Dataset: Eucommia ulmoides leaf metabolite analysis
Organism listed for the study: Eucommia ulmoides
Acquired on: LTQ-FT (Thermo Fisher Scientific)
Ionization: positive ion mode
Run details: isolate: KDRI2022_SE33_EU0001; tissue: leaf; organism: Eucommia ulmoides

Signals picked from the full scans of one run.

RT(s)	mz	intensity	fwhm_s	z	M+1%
1385	710.230	1.3e4	27	-	-
1386	349.089	7.1e4	11	-	-
1386	649.138	3.9e4	11	1	36
1386	345.137	2.2e4	8	-	-
1390	922.278	5.3e4	12	1	57
1390	1174.320	3.2e4	15	1	60
1390	927.234	1.8e4	12	-	-
1390	1179.276	1.2e4	17	-	-
1392	349.081	2.3e4	14	1	15
1392	349.087	1.7e4	19	-	-
1394	845.151	2.7e4	14	1	43
1394	391.179	2.5e4	7	-	-
1394	236.184	1.5e4	57	-	-
1394	485.260	1.2e4	13	-	-
1395	463.158	3.7e4	14	-	-
1395	973.276	3.1e4	10	1	70
1395	867.182	2.4e4	14	-	-
1395	1157.303	2.0e4	15	1	66
1397	721.232	6.7e4	11	1	33
1397	968.321	4.7e4	8	1	44
1397	380.032	4.3e4	29	-	-
1397	344.126	2.8e4	17	-	-
1397	951.294	2.3e4	12	1	52
1397	344.131	2.0e4	15	-	-
1397	670.235	1.7e4	12	-	-
1398	835.301	4.6e4	11	1	43
1398	716.242	2.7e4	8	1	25
1398	726.224	2.7e4	18	-	-
1398	1152.348	2.4e4	15	1	52
1398	707.253	2.4e4	12	-	-
1398	247.078	1.9e4	8	-	-
1398	369.102	1.5e4	10	-	-
1398	1118.723	1.5e4	19	-	-
1400	835.284	1.2e4	8	-	-
1402	390.172	7.1e4	13	-	-
1402	629.305	5.8e4	10	1	45
1402	762.306	5.7e4	8	1	48
1402	762.279	5.5e4	10	1	49
1402	745.255	3.3e4	9	1	41
1402	745.279	2.8e4	12	1	58
1402	555.173	2.1e4	10	2	51
1402	981.425	1.5e4	12	-	-
1402	829.245	1.3e4	10	-	-
1402	869.200	1.2e4	10	-	-
1403	395.137	6.5e4	7	1	14
1403	392.123	6.1e4	9	2	34
1403	578.194	5.2e4	9	2	58
1403	434.202	5.1e4	5	1	22
1403	811.301	4.0e4	11	1	43
1403	806.346	3.2e4	11	-	-
1403	709.198	3.2e4	19	1	27
1403	660.250	2.4e4	13	-	-
1403	457.102	2.0e4	10	-	-
1403	753.296	1.4e4	5	-	-
1403	702.297	1.3e4	10	-	-
1403	681.202	1.2e4	10	-	-
1405	1256.383	6.4e4	11	1	62
1405	603.277	5.3e4	7	-	-
1405	399.165	3.5e4	11	-	-
1405	825.227	1.7e4	11	-	-
1407	597.182	7.1e4	12	1	42
1407	434.202	4.6e4	7	1	25
1407	639.155	4.2e4	9	2	54
1407	1261.338	3.7e4	9	-	-
1407	1239.357	3.6e4	12	1	58
1407	379.039	1.8e4	11	-	-
1407	439.144	1.4e4	14	1	22
1409	619.164	2.2e4	12	-	-
1409	559.165	2.0e4	7	-	-
1409	1097.341	1.5e4	11	1	42
1409	439.153	1.4e4	9	-	-
1412	725.217	1.4e4	11	-	-
1412	783.219	1.2e4	12	-	-
1414	725.230	5.8e4	12	1	30
1414	783.233	5.0e4	9	1	31
1414	559.166	3.8e4	7	-	-
1414	494.110	3.0e4	21	2	56
1414	759.193	1.7e4	27	1	60
1414	778.237	1.2e4	11	-	-
1416	890.200	4.4e4	25	-	-
1416	271.188	2.1e4	28	-	-
1416	884.219	1.6e4	30	1	36
1416	236.184	1.2e4	18	-	-
1416	604.261	1.2e4	9	-	-
1418	609.216	1.7e4	7	-	-
1418	311.995	1.3e4	14	-	-
1421	463.215	1.8e4	11	-	-
1423	441.233	2.8e4	9	-	-
1425	889.197	6.8e4	25	-	-
1425	1243.291	3.2e4	18	1	86
1425	434.096	3.2e4	27	-	-
1425	1238.335	2.7e4	16	1	63
1425	889.145	1.8e4	23	1	53
1425	374.076	1.7e4	12	-	-
1425	494.612	1.7e4	14	-	-
1425	807.180	1.7e4	14	2	115
1425	891.205	1.4e4	9	-	-
1425	774.164	1.3e4	12	2	105
1426	630.132	5.4e4	18	2	63
1426	1173.308	3.1e4	16	1	37
1426	884.242	2.8e4	27	1	39
1426	1177.259	2.5e4	12	1	40
1426	1158.288	1.9e4	14	-	-
1426	617.629	1.8e4	12	2	46
1426	889.178	1.8e4	27	-	-
1426	471.127	1.7e4	5	-	-
1426	577.134	1.5e4	27	-	-
1430	1155.243	3.0e4	16	1	67
1430	425.141	2.3e4	7	-	-
1432	308.001	6.4e4	47	-	-
1432	471.129	5.8e4	12	-	-
1432	376.029	4.5e4	193	1	20
1432	1172.304	4.1e4	16	-	-
1432	883.210	2.6e4	11	-	-
1432	534.182	2.4e4	9	-	-
1432	539.137	2.3e4	11	-	-
1432	378.087	2.2e4	9	-	-
1432	425.130	1.7e4	9	-	-
1433	380.032	5.6e4	23	1	32
1433	774.283	4.8e4	7	1	23
1433	420.175	4.1e4	10	-	-
1433	693.240	4.1e4	9	-	-
1433	551.124	2.9e4	14	2	57
1433	432.150	2.7e4	6	-	-
1433	647.159	2.6e4	12	-	-
1433	376.035	2.5e4	14	-	-
1433	779.223	2.0e4	7	-	-
1433	779.198	1.7e4	7	-	-
1433	311.995	1.6e4	22	-	-
1433	963.378	1.6e4	16	-	-
1433	380.022	1.3e4	43	-	-
1435	581.135	2.7e4	13	-	-
1435	935.230	2.6e4	9	2	72
1435	758.183	2.4e4	9	2	98
1435	834.305	2.4e4	7	1	49
1435	355.087	1.8e4	6	-	-
1437	372.120	6.6e4	33	-	-
1437	1085.277	3.2e4	11	1	64
1437	726.189	2.9e4	13	1	43
1437	1146.301	2.6e4	11	-	-
1437	731.199	2.6e4	11	1	26
1437	377.089	2.0e4	11	-	-
1437	437.105	1.9e4	9	-	-
1437	1142.289	1.3e4	11	2	92
1439	787.250	6.5e4	30	-	-
1439	253.072	3.9e4	7	-	-
1439	1140.343	2.1e4	15	-	-
1439	291.076	1.8e4	22	-	-
1443	254.074	1.2e4	13	-	-
1444	414.608	2.4e4	10	-	-
1446	437.106	5.3e4	18	-	-
1446	791.187	4.2e4	19	-	-
1446	1059.300	1.6e4	22	-	-
1446	705.234	1.5e4	19	-	-
1448	235.060	6.1e4	14	-	-
1448	292.084	4.1e4	19	1	24
1448	235.181	3.7e4	14	-	-
1448	253.066	3.4e4	20	-	-
1448	253.069	2.6e4	18	-	-
1448	235.056	2.2e4	20	-	-
1448	235.058	2.0e4	16	-	-
1448	851.206	1.8e4	16	1	62
1448	393.112	1.2e4	10	-	-
1450	667.188	4.4e4	15	1	35
1450	355.088	3.7e4	15	-	-
1450	456.150	3.0e4	20	-	-
1450	587.220	2.4e4	12	-	-
1450	474.161	2.2e4	16	-	-
1450	851.174	2.2e4	14	1	40
1450	646.174	2.0e4	27	-	-
1450	846.251	1.7e4	22	1	57
1450	788.252	1.7e4	27	-	-
1450	432.137	1.6e4	17	-	-
1452	791.160	5.1e4	30	1	29
1452	1205.318	4.6e4	19	1	55
1452	1101.698	2.2e4	35	1	43
1452	589.156	2.1e4	15	-	-
1452	649.177	2.0e4	18	-	-
1452	561.161	1.9e4	29	-	-
1452	995.253	1.8e4	12	-	-
1452	1200.363	1.7e4	25	1	75
1452	1123.315	1.6e4	9	-	-
1452	846.219	1.3e4	22	1	75
1452	415.104	1.3e4	15	-	-
1452	328.009	1.3e4	21	-	-
1452	1183.336	1.2e4	15	-	-
1454	786.231	3.2e4	31	-	-
1456	786.205	4.5e4	30	1	36
1456	372.125	3.8e4	33	-	-
1456	791.187	3.7e4	13	1	36
1456	769.180	2.5e4	25	1	39
1456	769.205	2.3e4	25	1	68
1456	786.268	1.2e4	25	-	-
1458	731.167	7.1e4	13	-	-
1458	1145.297	5.7e4	15	-	-
1458	1067.253	4.4e4	9	1	39
1458	356.569	3.9e4	9	-	-
1458	735.139	3.1e4	13	-	-
1458	376.035	3.0e4	20	-	-
1458	611.145	1.8e4	15	-	-
